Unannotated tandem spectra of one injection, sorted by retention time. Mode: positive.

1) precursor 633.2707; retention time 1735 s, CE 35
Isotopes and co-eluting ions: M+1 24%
226.9472:1 243.1535:10 260.1496:8 356.2410:12 371.3100:3 374.0684:20 389.2101:3 423.2220:14 440.9957:15 451.1706:22 459.1294:9 469.1160:85 487.2292:100 597.2177:14 598.2667:4 615.2799:62 616.3786:3 625.1027:2

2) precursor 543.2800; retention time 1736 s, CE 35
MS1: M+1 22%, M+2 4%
226.1488:3 356.1901:1 373.2677:100 396.2085:2 465.8699:3 481.1015:1 489.3912:1 498.8195:18 499.8781:3 509.5217:2 520.9383:1 525.3851:2

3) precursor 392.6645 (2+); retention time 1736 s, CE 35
334.7148:2 343.7151:100 344.7171:2 368.2333:1 417.3251:2 546.4349:3 653.2746:1

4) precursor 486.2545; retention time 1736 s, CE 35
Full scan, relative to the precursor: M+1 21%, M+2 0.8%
211.0484:10 226.0665:5 241.1039:18 242.1697:3 258.1353:95 259.1133:76 260.1615:8 276.1356:49 277.2169:7 321.2848:5 339.2546:15 340.2895:4 356.3622:3 357.3238:3 373.2403:100 374.3075:26 468.2694:15 469.2425:10

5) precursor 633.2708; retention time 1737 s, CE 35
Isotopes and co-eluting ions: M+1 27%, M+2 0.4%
243.1500:8 245.0400:2 260.1093:10 356.1784:14 371.2441:2 374.1747:18 389.2864:3 423.2202:13 441.2384:12 451.1396:18 459.3299:14 469.1218:76 487.1138:100 579.3549:2 597.2303:14 598.3226:3 615.2208:67 616.2709:2

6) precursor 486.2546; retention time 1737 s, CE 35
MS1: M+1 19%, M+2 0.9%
211.0576:12 212.1159:4 226.1429:5 241.0960:18 242.1155:3 258.1612:97 259.1220:79 260.1021:10 276.1282:52 277.2085:7 321.2476:7 339.2372:16 340.2103:5 357.3664:3 373.2455:100 374.1833:30 468.2773:14 469.2897:13

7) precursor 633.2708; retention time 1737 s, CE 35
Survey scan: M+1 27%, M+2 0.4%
243.1079:10 260.1743:13 356.0729:12 374.1081:13 423.1597:11 424.2509:11 441.0974:10 442.1001:9 451.1346:18 452.1762:12 459.2957:14 469.1145:72 470.2319:54 487.1957:100 488.2621:64 598.2430:10 615.2401:53 616.2300:44

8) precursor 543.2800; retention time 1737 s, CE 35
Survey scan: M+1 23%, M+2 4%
226.0809:3 356.3292:1 373.2278:100 396.0885:3 489.3027:2 492.9421:2 498.8463:20 499.7049:4 509.5057:3 525.3649:2

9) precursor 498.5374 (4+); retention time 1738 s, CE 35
384.8644:2 437.4394:7 446.8694:1 465.7657:7 486.4427:1 549.9882:5 582.9921:51 613.9980:1 614.8419:1 620.6849:100 621.4063:2 670.1050:2 768.3810:2 1930.8884:3 1942.1520:1 1957.5573:1 1984.1937:2 1987.2875:5

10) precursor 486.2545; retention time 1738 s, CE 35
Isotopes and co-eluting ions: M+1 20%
211.0454:11 212.0925:4 226.1059:6 241.0590:19 242.1169:4 258.1289:100 259.0742:80 260.1743:15 276.0632:51 277.1388:11 321.3495:6 339.1675:14 340.2991:5 356.2148:3 373.2214:95 374.2492:36 468.2627:17 469.2754:13

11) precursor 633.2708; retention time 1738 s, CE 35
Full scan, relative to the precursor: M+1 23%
243.1102:8 260.1710:10 356.1050:13 374.1595:13 423.2034:9 424.2793:3 441.0964:11 451.1401:16 452.2097:4 459.1672:9 469.1664:71 470.2143:16 487.1744:100 488.1488:20 597.1798:11 598.2044:6 615.2386:61 616.2454:16

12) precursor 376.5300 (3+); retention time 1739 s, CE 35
166.0676:10 253.1287:11 264.5991:15 294.3181:14 321.7803:58 358.2158:27 367.9073:8 370.6670:13 381.7201:11 408.8415:19 417.8041:29 424.3901:10 438.2918:46 438.9872:19 472.9970:68 482.0386:100 491.0191:15 528.5152:10

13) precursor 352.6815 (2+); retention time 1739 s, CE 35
131.0188:6 158.9533:15 264.7656:3 273.6978:3 288.2475:2 330.0085:2 335.0522:2 343.6913:9 344.3776:2 417.3562:14 418.4807:1 528.5107:1 546.4153:100 547.4894:13 573.4772:5 617.4422:1

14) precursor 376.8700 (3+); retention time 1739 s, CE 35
250.8427:10 253.1708:10 264.6915:12 294.2340:14 315.7485:15 321.7488:51 355.3982:12 358.1196:20 370.7167:26 382.0081:13 408.9729:15 417.9686:41 424.4621:9 438.4802:61 473.0286:81 482.0414:100 491.0801:10 528.3740:9

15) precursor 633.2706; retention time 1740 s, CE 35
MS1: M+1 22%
243.0315:14 260.1507:12 356.0278:14 374.1863:20 375.1732:13 424.0750:11 441.0782:14 442.1074:13 451.1198:18 452.1617:17 469.1345:75 470.2286:78 487.2282:100 488.2605:68 597.2003:14 598.2870:15 615.2712:48 616.2438:67

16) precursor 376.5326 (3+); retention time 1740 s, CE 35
250.8307:11 253.1294:15 264.7714:15 294.1754:20 315.7908:16 321.6877:65 358.1116:19 370.6790:11 381.9467:13 408.9220:21 417.9546:47 424.5222:14 438.4669:73 473.0028:100 481.8687:85 482.4940:35 491.0893:15 528.3117:11

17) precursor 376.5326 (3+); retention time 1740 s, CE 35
165.9872:16 250.7195:18 294.2817:23 315.7305:19 321.7448:98 358.2315:25 361.4190:15 370.7364:40 381.9865:16 409.0085:23 417.9417:59 424.5240:16 438.5034:90 472.8801:81 473.4880:45 481.9040:100 482.6010:42 600.3888:15

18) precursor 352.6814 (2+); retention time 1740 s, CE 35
130.9593:6 158.9483:14 264.7256:3 273.6324:3 287.3841:1 288.2572:4 329.9171:1 343.7837:12 417.3284:15 418.4731:1 476.4250:1 528.3326:1 546.4210:100 547.3884:8 573.4191:4 617.5068:2

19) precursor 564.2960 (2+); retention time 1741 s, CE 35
294.2356:11 367.8723:13 381.7655:31 382.4166:9 424.4399:16 438.4930:78 472.9695:51 481.8654:27 482.4699:11 528.3766:100 529.3940:21 546.4311:12 555.5635:56 600.3522:59 601.3448:15 762.5665:9 834.4791:28 835.5423:14

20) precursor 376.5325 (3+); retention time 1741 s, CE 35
166.0538:11 250.7626:12 253.2105:14 264.6978:18 294.1783:17 315.7419:20 321.7178:58 358.1636:19 370.6714:12 382.0204:14 409.0144:16 418.0039:33 438.4654:67 473.0010:82 482.0038:100 490.9805:11 528.5014:14 600.3792:9

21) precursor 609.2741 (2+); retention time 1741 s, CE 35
346.2093:3 444.2670:1 478.5961:1 486.9827:7 499.4545:2 536.1581:1 551.7415:13 552.4319:4 560.5453:100 600.5972:4 646.4614:1 719.2569:1 774.5338:6 775.5908:2 847.3857:2 991.5391:2 1089.4619:2 1090.4434:1

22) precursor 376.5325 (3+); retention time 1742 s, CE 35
166.0889:15 253.1107:21 264.7770:18 294.2380:27 315.6821:25 321.7645:100 358.0930:25 361.5211:17 370.7152:45 409.0175:28 417.9598:53 438.3036:79 439.0693:28 473.0443:99 481.8202:97 482.4536:78 491.0222:22 528.4359:16

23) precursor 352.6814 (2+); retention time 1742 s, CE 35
131.0715:6 132.0350:1 158.9575:16 264.6873:4 273.7527:3 287.2067:1 288.2652:3 309.2919:2 343.7230:14 417.3904:16 476.3696:1 528.4209:1 546.4103:100 555.5101:1 573.4438:5 617.3840:1

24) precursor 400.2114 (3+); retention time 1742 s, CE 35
166.0767:13 253.2270:12 286.3493:15 300.1796:18 339.3737:23 345.4127:78 365.2344:25 394.3953:13 408.8055:12 417.6014:56 418.3588:13 460.0233:15 474.0630:85 508.5406:100 517.5566:93 526.3041:12 582.5269:9 600.4283:9

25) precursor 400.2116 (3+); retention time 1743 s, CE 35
166.0879:12 253.1679:13 286.2173:11 300.3129:22 339.4237:23 345.5027:84 365.2563:23 379.0128:10 394.4643:12 408.9242:18 417.6194:70 460.0589:14 473.9557:87 508.5529:92 517.5467:100 526.5362:15 599.3878:8 600.4082:10

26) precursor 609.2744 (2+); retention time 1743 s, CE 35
346.2078:2 444.0420:1 478.2118:2 487.0544:7 499.4316:1 551.7571:9 552.3878:3 560.5604:100 600.3719:3 600.9944:2 719.3566:2 774.5182:7 775.4674:2 843.4232:1 847.4165:2 958.4526:1 991.4824:2 1089.4309:2

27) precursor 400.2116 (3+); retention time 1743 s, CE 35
166.0691:14 253.0964:14 286.2610:18 300.4055:20 339.4674:16 345.3833:91 365.2419:25 388.4408:9 394.4047:41 408.8057:15 417.2866:26 417.9577:65 474.0298:89 508.6079:100 517.5545:94 526.7170:12 582.3431:9 600.3888:15

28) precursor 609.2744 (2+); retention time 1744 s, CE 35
346.2773:3 444.1421:2 478.9000:2 486.8633:6 487.6501:4 499.5341:2 542.7019:2 551.7495:13 552.5007:6 560.4399:100 561.0554:58 592.0161:2 600.6497:9 719.3409:3 774.5007:9 847.3992:3 991.5937:3 1089.5109:3

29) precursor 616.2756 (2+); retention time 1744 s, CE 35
247.1606:2 351.2257:2 369.3228:2 469.3167:3 498.7917:2 517.8173:4 518.5596:5 548.0456:2 553.5523:3 558.3661:6 559.0811:6 567.5477:100 597.2822:2 607.2757:5 754.5600:2 921.4250:3 1076.5276:6 1077.5544:2

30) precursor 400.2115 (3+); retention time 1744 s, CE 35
166.0305:11 253.1516:18 286.3484:13 300.4056:21 339.4152:18 345.3542:75 365.2815:24 388.4728:13 394.3845:15 408.8906:12 417.6735:78 459.8767:13 473.9857:100 508.5515:94 517.4946:94 526.3615:11 582.3929:8 600.3633:13

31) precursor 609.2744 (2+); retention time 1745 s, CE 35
346.2394:2 371.3450:1 444.1938:1 478.2502:2 486.9926:6 499.4449:1 551.7127:12 552.5122:4 560.5596:100 591.5745:1 600.6904:4 719.3613:1 774.5262:5 775.6453:2 843.5950:1 847.3619:2 991.5541:2 1089.5557:2

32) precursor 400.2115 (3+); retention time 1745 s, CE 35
166.0706:11 252.9979:15 286.3434:13 300.3274:19 339.4236:20 345.5491:91 365.2383:23 379.1948:11 394.3668:32 409.0801:12 417.6534:56 418.4440:9 474.0119:100 474.9908:9 508.6113:90 517.5701:90 526.4363:9 600.3950:14

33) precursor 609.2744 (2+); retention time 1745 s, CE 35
346.1603:3 371.3815:1 444.0885:1 478.0833:1 487.0765:7 499.5213:2 535.9810:2 551.7592:10 552.4698:4 560.6061:100 561.5445:5 600.7341:6 719.2184:2 774.4864:5 775.5519:2 847.3578:2 991.5665:1 1089.5270:2

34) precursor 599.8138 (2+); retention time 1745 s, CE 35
235.2158:22 348.2318:26 354.3508:14 365.2277:19 403.4658:14 417.3322:45 459.9141:19 473.9904:100 503.2725:15 508.5261:59 513.4063:17 517.4612:31 526.6078:17 555.3937:19 571.4732:44 582.4146:45 591.0987:65 834.5295:27

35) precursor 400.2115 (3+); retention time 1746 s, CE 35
166.0615:11 253.0459:12 286.3572:18 300.3105:23 339.4993:25 345.4564:78 365.2434:26 388.6119:9 394.4278:33 408.9699:23 417.5869:60 418.5151:14 474.0629:97 508.3619:72 508.9925:54 517.6098:100 526.5150:19 600.4169:13

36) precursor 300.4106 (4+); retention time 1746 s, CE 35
119.8999:3 166.0927:5 200.4241:1 259.1608:5 278.6810:2 284.6379:10 286.2445:2 289.0315:25 291.6652:4 316.3317:3 330.1248:3 335.3030:2 336.1537:2 339.4047:19 345.3907:100 351.4600:5 417.3490:4 473.7039:1

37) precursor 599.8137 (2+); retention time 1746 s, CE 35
235.1916:27 348.2604:24 354.2278:12 365.2695:14 417.2551:42 417.8589:11 460.0218:30 474.0177:100 508.5323:53 513.4167:12 517.3727:28 555.5018:17 571.4223:41 572.5108:13 582.2659:47 590.9319:40 591.6258:27 834.5609:25

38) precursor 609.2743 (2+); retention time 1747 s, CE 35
346.2010:2 478.3964:2 486.9841:7 499.4609:2 536.0132:1 551.7027:9 552.5122:4 560.5988:100 561.4734:7 600.6834:6 719.2628:2 774.4925:4 775.5239:1 843.5984:1 991.4675:2 992.6281:2 1089.5758:1

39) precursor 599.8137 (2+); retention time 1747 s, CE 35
235.1645:26 348.2929:24 365.2740:18 403.4495:16 417.4374:51 459.8805:20 473.9766:100 508.5159:70 513.3087:15 517.3502:16 526.5788:19 555.4648:20 571.4181:43 582.3511:52 583.4539:14 591.1308:68 833.9225:16 834.6050:20

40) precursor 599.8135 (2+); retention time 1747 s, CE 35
235.1572:24 348.2421:23 354.2834:12 365.3135:15 417.4486:60 460.0018:32 474.0483:100 508.6275:51 513.3364:15 517.5402:37 526.6201:14 555.4554:18 571.4203:41 572.4313:15 582.3058:52 591.0884:73 833.7212:12 834.6457:28

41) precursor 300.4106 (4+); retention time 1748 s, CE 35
120.0383:4 166.1121:4 259.0149:4 284.5674:12 286.1780:2 289.0450:24 291.7039:3 316.3385:2 321.9878:1 330.0695:3 336.2329:1 339.4005:18 345.3718:100 346.1029:2 351.4024:7 417.6104:4 474.1003:1

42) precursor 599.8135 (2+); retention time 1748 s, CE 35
235.1772:20 348.2314:22 365.2260:17 417.4432:53 460.0508:23 473.9723:100 508.4694:37 509.1944:32 517.5134:26 526.5321:13 555.4538:17 571.3930:36 582.3542:39 583.2119:14 591.1282:68 834.5646:29 835.5548:12 971.5419:12

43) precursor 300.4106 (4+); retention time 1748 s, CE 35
120.0417:4 166.0930:5 259.1042:5 278.4205:1 284.6231:10 286.2021:3 289.0604:27 291.9140:3 295.3070:1 316.3418:3 330.0617:3 335.3788:1 336.0535:3 339.4333:16 345.4293:100 351.4900:6 417.4183:2 473.7021:2

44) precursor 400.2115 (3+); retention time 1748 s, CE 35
166.0919:12 253.1060:15 286.3448:16 300.3186:25 339.4771:13 345.4905:100 365.2984:24 394.4048:61 409.0154:18 417.6636:64 418.4462:16 459.8559:11 473.9881:82 508.5780:82 509.6756:13 517.5975:86 526.4946:16 600.4500:13

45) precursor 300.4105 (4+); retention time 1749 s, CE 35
120.0568:3 166.0810:4 200.5532:2 259.0740:8 284.6047:14 286.3226:3 288.9580:21 291.6419:5 316.3833:4 330.1369:3 336.0663:4 339.4613:18 345.3814:100 346.0732:4 351.3401:6 357.9367:1 417.4612:4 473.6763:2

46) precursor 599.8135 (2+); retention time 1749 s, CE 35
235.2385:24 348.3065:25 365.2446:20 417.4409:49 459.9987:30 474.0464:100 508.4211:32 509.0319:31 517.5516:44 526.5400:16 555.5098:18 571.4722:48 582.3662:54 583.3799:17 591.1444:67 833.5085:13 834.5200:32 971.4836:14

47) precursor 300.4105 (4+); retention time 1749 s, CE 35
120.0344:3 166.0954:5 200.7204:1 259.0668:6 284.7233:12 286.2234:2 289.1021:24 291.6552:3 295.2738:2 316.3852:4 330.1490:3 335.8033:4 339.4362:19 345.4152:100 346.7177:1 351.4073:6 417.2269:3 417.8984:2

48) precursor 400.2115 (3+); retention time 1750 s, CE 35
166.0214:13 253.1545:13 300.3138:23 339.4448:17 345.5015:95 365.2955:26 379.1201:11 394.4148:53 409.0502:19 417.6501:60 418.4145:16 474.0196:89 508.6601:96 509.4442:12 517.5812:100 518.4853:11 526.5983:13 600.4216:13

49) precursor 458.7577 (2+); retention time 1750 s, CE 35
147.0919:3 242.0946:2 243.2051:2 260.1586:19 371.4013:4 389.3579:3 402.1245:2 450.2794:7 528.4278:14 529.4551:2 629.5513:5 657.4343:100 658.5264:26 687.4875:4 742.6111:4 770.4700:26 771.5498:10 788.5883:3

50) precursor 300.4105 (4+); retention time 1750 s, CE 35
120.0204:3 166.0663:5 200.5058:1 259.1274:5 278.8086:1 284.6347:13 286.1974:1 289.0728:27 291.7959:4 295.3352:1 316.4778:3 322.1618:1 336.2538:2 339.5470:17 345.4411:100 351.4247:6 417.6093:4 473.7770:1

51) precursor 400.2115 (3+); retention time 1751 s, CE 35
253.0781:12 286.4415:12 300.3415:20 339.3757:18 345.5771:100 365.3132:20 379.4193:11 388.3825:12 394.4059:74 408.7996:15 409.4956:13 417.5894:64 418.3919:18 474.0298:91 508.6089:90 517.3680:62 518.1063:48 600.3275:13

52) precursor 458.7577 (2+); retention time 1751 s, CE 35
147.0281:2 242.2928:2 260.2622:20 261.2940:3 371.3273:2 389.3620:3 402.2092:2 450.1184:12 528.4082:11 529.3758:2 629.5109:3 657.3961:100 658.4930:24 687.4279:4 742.5342:3 770.5043:29 771.4805:10 788.5610:4

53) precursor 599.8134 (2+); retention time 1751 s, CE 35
235.1227:24 348.3112:16 354.2684:14 365.3406:17 366.3557:15 417.5168:47 460.1250:22 474.0032:100 508.5224:55 513.3289:14 517.5270:31 555.4577:13 571.4351:31 582.3134:49 583.3027:18 591.1491:58 834.5432:27 835.5053:17

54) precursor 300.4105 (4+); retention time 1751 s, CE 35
119.9550:3 166.0208:5 259.1351:4 284.5844:12 286.1653:2 289.0633:30 291.6125:3 295.2789:2 316.2847:2 330.1723:2 335.6051:2 339.4431:14 345.4546:100 351.4449:6 357.8627:1 417.5040:3 473.5246:1 474.4051:1

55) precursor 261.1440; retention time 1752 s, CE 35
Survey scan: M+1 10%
243.0811:100

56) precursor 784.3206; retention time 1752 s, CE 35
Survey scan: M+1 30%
417.3637:2 546.3107:2 617.5375:4 653.3677:1 668.5392:1 686.4448:100 766.4208:4

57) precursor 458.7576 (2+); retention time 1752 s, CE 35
147.1122:3 242.0613:5 260.2072:19 371.3411:3 389.3384:4 402.1592:3 429.6986:4 449.5798:3 450.4563:12 523.2785:4 528.3698:13 629.3566:3 657.4250:100 658.4817:24 687.4355:4 770.5048:28 771.5651:9 788.6491:4

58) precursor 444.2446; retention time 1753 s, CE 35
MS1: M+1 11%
147.0524:1 227.1536:2 244.0955:100

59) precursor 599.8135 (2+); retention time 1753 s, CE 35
235.1720:20 348.1489:18 365.2335:13 403.4866:14 417.3310:34 418.1118:14 459.9985:19 474.0312:100 474.9922:11 508.6251:48 517.5190:28 555.5161:18 571.4384:34 582.4234:36 591.1758:63 834.4573:28 835.5369:13 971.4631:11

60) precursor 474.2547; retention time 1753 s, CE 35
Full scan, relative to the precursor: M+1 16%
227.9420:2 229.0226:27 246.1011:100 262.1550:4 295.9422:4 297.0594:5 314.2404:2 324.0124:21 342.1708:72 431.8520:3 438.2870:11 439.2511:13 446.8833:4 451.9323:4 456.1824:79 457.3328:13 460.1248:6 464.9372:7

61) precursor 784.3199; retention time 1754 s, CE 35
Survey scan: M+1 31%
417.3196:2 546.4799:1 617.4417:4 653.2410:2 668.4902:2 686.4522:100 766.4039:3

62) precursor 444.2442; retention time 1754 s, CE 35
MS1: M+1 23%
147.0576:1 227.0478:2 244.0924:100

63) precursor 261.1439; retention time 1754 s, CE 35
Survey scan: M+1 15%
243.0626:100

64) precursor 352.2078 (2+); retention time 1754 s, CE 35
173.1185:17 201.0338:27 343.2611:59 402.4291:1 458.3128:1 486.4640:1 503.4315:100 504.4864:4 546.4891:3 571.4427:6

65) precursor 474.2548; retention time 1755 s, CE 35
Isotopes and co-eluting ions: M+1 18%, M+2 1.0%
201.1511:2 211.1792:3 228.1405:4 229.1241:26 246.1574:100 262.1730:3 295.9502:5 297.1336:5 324.0678:27 342.1155:77 431.9452:4 438.1593:9 439.2525:15 446.8667:4 456.1521:91 457.2783:15 460.1927:2 464.7550:5

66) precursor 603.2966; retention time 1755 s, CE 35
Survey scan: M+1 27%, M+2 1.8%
228.0555:17 245.0684:21 262.0745:37 357.2068:9 358.2189:30 375.1899:67 438.2662:29 439.1503:19 453.1717:12 456.2720:27 470.1714:18 471.2310:17 473.0515:11 540.1475:9 567.4728:27 568.2538:50 585.2243:88 586.3310:100

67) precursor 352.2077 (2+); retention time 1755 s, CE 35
173.0294:14 201.0374:23 343.2859:52 402.3014:1 503.3767:100 504.3557:4 571.4901:4

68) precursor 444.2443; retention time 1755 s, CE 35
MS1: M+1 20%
147.0229:2 227.0976:2 244.1238:100

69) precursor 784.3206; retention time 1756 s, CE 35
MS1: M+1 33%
417.4019:2 546.5174:2 617.4891:4 653.5082:1 668.4081:1 686.4647:100 766.5075:4

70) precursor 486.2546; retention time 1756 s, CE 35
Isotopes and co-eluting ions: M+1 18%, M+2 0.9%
211.0874:12 213.1698:2 223.0872:2 226.1514:6 241.0152:19 258.1265:90 259.1073:55 276.0948:44 321.3426:4 339.2598:15 356.3991:3 357.2645:2 373.2352:100 441.4879:2 456.1816:3 468.2288:15 469.5092:9 476.8061:3

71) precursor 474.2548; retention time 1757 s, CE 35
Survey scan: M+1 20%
201.1519:3 210.8786:1 228.2913:4 229.0498:31 246.2037:100 295.9905:4 297.1840:5 313.8104:1 324.0457:26 342.0879:81 393.2201:1 410.2068:2 432.0853:2 438.2503:8 439.2437:12 446.8443:2 456.1875:78 457.1895:13

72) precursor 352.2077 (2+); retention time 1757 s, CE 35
173.0281:15 201.0260:24 246.2951:1 334.8133:1 343.3044:56 402.2787:2 503.3932:100 504.3230:4 571.3553:4

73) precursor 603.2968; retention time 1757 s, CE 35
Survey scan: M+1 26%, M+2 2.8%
228.0636:13 245.0947:21 262.1851:33 340.0482:9 358.2508:34 375.1660:62 438.1117:28 439.3140:16 453.0881:15 456.3298:36 470.2485:13 471.3333:17 473.1815:12 540.1496:9 567.5251:28 568.2266:42 585.3039:79 586.3591:100

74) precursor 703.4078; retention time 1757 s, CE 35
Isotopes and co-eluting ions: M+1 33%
441.3696:1 458.4244:7 543.3642:3 571.4272:13 589.5333:3 614.5156:1 659.5052:1 668.4615:1 669.3663:1 686.4739:100

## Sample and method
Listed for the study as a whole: food metagenome, blank sample
Acquired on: LTQ-FT (Thermo Fisher Scientific)
Run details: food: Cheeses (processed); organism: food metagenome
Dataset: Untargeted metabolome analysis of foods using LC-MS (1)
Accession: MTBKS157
